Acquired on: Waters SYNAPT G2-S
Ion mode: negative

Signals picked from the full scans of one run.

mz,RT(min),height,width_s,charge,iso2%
317.102,7.49,1.3e3,6,-,-
859.536,7.49,7.0e2,6,-,-
279.124,7.49,4.8e2,24,-,-
592.223,7.49,3.7e2,14,-,-
241.217,7.49,2.4e2,14,-,-
494.256,7.51,6.0e2,15,1,-
652.585,7.51,5.5e2,44,1,-
317.640,7.51,4.0e2,18,-,-
520.265,7.51,3.6e2,17,-,-
1021.521,7.51,3.2e2,11,-,-
374.905,7.51,3.1e2,8,-,-
567.350,7.51,2.2e2,8,-,-
459.168,7.54,3.8e2,38,-,-
818.169,7.54,3.2e2,15,-,-
199.134,7.55,1.1e3,5,-,-
682.196,7.55,5.9e2,9,-,-
744.551,7.55,4.1e2,18,-,-
537.246,7.55,2.5e2,7,-,-
179.070,7.57,4.1e2,5,-,-
409.343,7.57,3.9e2,37,-,-
652.591,7.59,5.1e2,11,-,-
953.550,7.59,3.3e2,7,-,-
292.985,7.59,3.1e2,12,-,-
243.879,7.59,2.9e2,6,-,-
397.221,7.60,1.4e3,4,-,-
501.322,7.60,8.4e2,5,-,-
569.306,7.60,7.9e2,6,-,-
837.538,7.60,5.5e2,18,-,-
544.268,7.60,5.5e2,11,-,-
816.659,7.60,5.0e2,10,-,-
503.334,7.60,4.3e2,11,-,-
656.883,7.60,3.5e2,31,-,-
750.180,7.60,3.2e2,25,-,-
351.216,7.60,3.1e2,11,-,-
378.201,7.60,3.0e2,10,-,-
497.252,7.60,2.3e2,11,-,-
925.491,7.60,2.3e2,7,-,-
890.692,7.60,2.3e2,6,-,-
468.272,7.60,2.3e2,11,-,-
314.908,7.60,2.2e2,18,-,-
415.173,7.62,3.3e2,26,-,-
208.960,7.62,3.2e2,38,-,-
524.888,7.62,2.7e2,25,-,-
256.236,7.62,2.6e2,16,-,-
537.322,7.62,2.4e2,21,-,-
341.004,7.64,8.4e2,5,-,-
832.508,7.64,8.0e2,55,-,-
245.043,7.64,3.7e2,14,-,-
435.201,7.64,3.1e2,6,-,-
503.296,7.64,2.8e2,18,-,-
926.506,7.64,2.2e2,5,-,-
185.074,7.64,2.1e2,9,-,-
543.256,7.66,6.8e2,7,-,-
281.139,7.66,5.7e2,14,-,-
254.907,7.66,2.6e2,22,-,-
615.280,7.66,2.4e2,9,-,-
317.949,7.66,2.2e2,16,-,-
169.087,7.67,9.3e2,5,-,-
237.074,7.67,7.0e2,5,-,-
125.097,7.67,5.2e2,6,-,-
570.277,7.69,3.4e2,10,-,-
424.247,7.69,3.4e2,8,-,-
433.185,7.69,3.4e2,6,-,-
284.267,7.69,3.2e2,28,-,-
158.979,7.69,2.8e2,20,-,-
730.576,7.69,2.5e2,16,-,-
992.474,7.69,2.4e2,7,-,-
299.141,7.69,2.3e2,9,-,-
622.303,7.69,2.3e2,8,-,-
86.976,7.69,2.1e2,10,-,-
953.532,7.72,1.2e3,25,-,-
589.262,7.72,6.8e2,6,-,-
858.690,7.72,3.5e2,8,-,-
187.098,7.72,3.4e2,16,-,-
265.143,7.72,2.9e2,16,-,-
604.279,7.72,2.2e2,6,-,-
311.622,7.74,1.5e3,12,-,-
614.207,7.74,6.7e2,18,-,-
281.611,7.74,6.7e2,11,-,-
838.547,7.74,3.7e2,32,-,-
307.192,7.74,2.8e2,14,-,-
331.191,7.74,2.5e2,30,-,-
377.196,7.75,9.7e2,84,-,-
285.124,7.75,5.0e2,4,-,-
323.220,7.75,4.2e2,20,-,-
309.135,7.75,3.5e2,11,-,-
586.297,7.75,2.7e2,29,-,-
816.654,7.77,9.5e2,28,-,-
832.601,7.77,6.3e2,11,-,-
308.634,7.77,5.2e2,8,-,-
480.301,7.77,4.6e2,12,-,-
179.071,7.77,4.5e2,11,-,-
746.179,7.77,3.5e2,21,-,-
471.240,7.77,3.5e2,23,-,-
654.604,7.77,3.1e2,13,-,-
787.519,7.77,2.9e2,9,-,-
305.625,7.77,2.9e2,12,-,-
272.884,7.77,2.3e2,11,-,-
509.295,7.79,6.4e2,8,-,-
224.938,7.79,3.8e2,29,-,-
447.238,7.79,3.6e2,6,-,-
691.537,7.79,2.8e2,18,-,-
564.326,7.79,2.8e2,28,-,-
678.192,7.80,4.9e2,19,1,-
900.495,7.80,4.1e2,31,-,-
513.273,7.80,3.0e2,7,-,-
487.268,7.80,2.9e2,11,-,-
425.251,7.80,2.6e2,6,-,-
543.291,7.80,2.3e2,13,-,-
431.168,7.80,2.3e2,15,-,-
273.077,7.82,8.3e2,5,-,-
467.244,7.82,5.6e2,15,-,-
297.199,7.82,4.1e2,7,-,-
534.370,7.82,4.1e2,6,-,-
371.155,7.82,3.5e2,4,-,-
375.182,7.82,3.4e2,50,-,-
814.163,7.82,3.3e2,9,-,-
297.219,7.82,3.2e2,8,-,-
346.579,7.82,2.9e2,11,-,-
697.355,7.82,2.6e2,8,-,-
620.218,7.82,2.5e2,7,-,-
187.134,7.82,2.5e2,9,-,-
283.110,7.84,1.5e3,4,-,-
301.071,7.84,1.2e3,18,-,-
888.169,7.84,8.8e2,13,1,-
297.242,7.84,4.3e2,15,-,-
956.163,7.84,3.9e2,9,-,-
983.055,7.84,3.8e2,11,-,-
379.175,7.84,3.2e2,12,-,-
317.140,7.84,3.2e2,11,-,-
677.486,7.84,2.9e2,10,-,-
372.310,7.84,2.9e2,13,-,-
882.154,7.84,2.8e2,9,-,-
150.002,7.84,2.2e2,13,-,-
263.131,7.86,1.4e3,6,-,-
475.267,7.86,9.4e2,6,-,-
367.211,7.86,6.6e2,68,-,-
956.153,7.86,5.1e2,11,-,-
924.495,7.86,4.7e2,19,-,-
237.116,7.86,3.8e2,7,-,-
297.152,7.86,3.5e2,7,-,-
682.630,7.86,3.4e2,27,-,-
483.238,7.86,3.3e2,9,-,-
162.894,7.86,2.5e2,11,-,-
405.264,7.87,6.3e2,5,-,-
805.575,7.87,5.8e2,22,-,-
632.194,7.87,5.2e2,16,1,-
395.206,7.87,5.1e2,39,-,-
351.180,7.87,3.2e2,8,-,-
267.122,7.87,2.9e2,9,-,-
249.113,7.87,2.9e2,20,-,-
343.156,7.87,2.7e2,13,-,-
666.604,7.87,2.6e2,9,-,-
760.514,7.87,2.3e2,12,-,-
714.507,7.87,2.2e2,17,-,-
467.317,7.90,7.9e2,20,-,-
524.282,7.90,6.8e2,11,-,-
297.171,7.90,4.5e2,14,-,-
514.893,7.90,4.5e2,6,-,-
471.309,7.90,4.1e2,10,-,-
788.624,7.90,3.7e2,21,-,-
289.617,7.90,3.4e2,7,-,-
495.351,7.90,3.1e2,15,-,-
439.267,7.90,2.8e2,8,-,-
473.282,7.90,2.8e2,14,-,-
365.196,7.92,7.6e2,32,-,-
817.659,7.92,5.8e2,44,-,-
323.638,7.92,4.9e2,7,-,-
658.340,7.92,3.8e2,9,-,-
861.697,7.92,3.0e2,30,-,-
313.131,7.94,4.8e2,27,-,-
615.274,7.94,4.2e2,16,-,-
629.295,7.94,3.4e2,12,-,-
790.595,7.94,3.0e2,14,-,-
799.674,7.94,2.9e2,8,-,-
499.300,7.94,2.4e2,10,-,-
784.509,7.94,2.2e2,7,-,-
670.405,7.95,4.1e2,22,-,-
171.103,7.95,4.0e2,27,-,-
545.274,7.95,3.9e2,15,-,-
221.118,7.95,2.4e2,7,-,-
485.246,7.95,2.2e2,9,-,-
503.336,7.97,4.2e2,9,-,-
478.847,7.97,3.1e2,5,-,-
327.217,7.99,9.6e2,5,-,-
551.266,7.99,5.6e2,9,-,-
509.213,7.99,3.6e2,24,-,-
832.656,7.99,3.3e2,4,-,-
730.463,7.99,3.0e2,6,-,-
902.503,7.99,2.3e2,11,-,-
603.277,8.00,1.0e3,20,1,-
536.385,8.00,5.1e2,18,-,-
1021.523,8.00,3.8e2,29,-,-
305.625,8.00,3.2e2,11,-,-
482.260,8.00,3.1e2,6,-,-
539.406,8.00,3.0e2,11,-,-
858.700,8.02,9.2e2,21,-,-
457.248,8.02,4.3e2,6,-,-
318.139,8.02,4.1e2,26,-,-
494.253,8.02,3.4e2,16,-,-
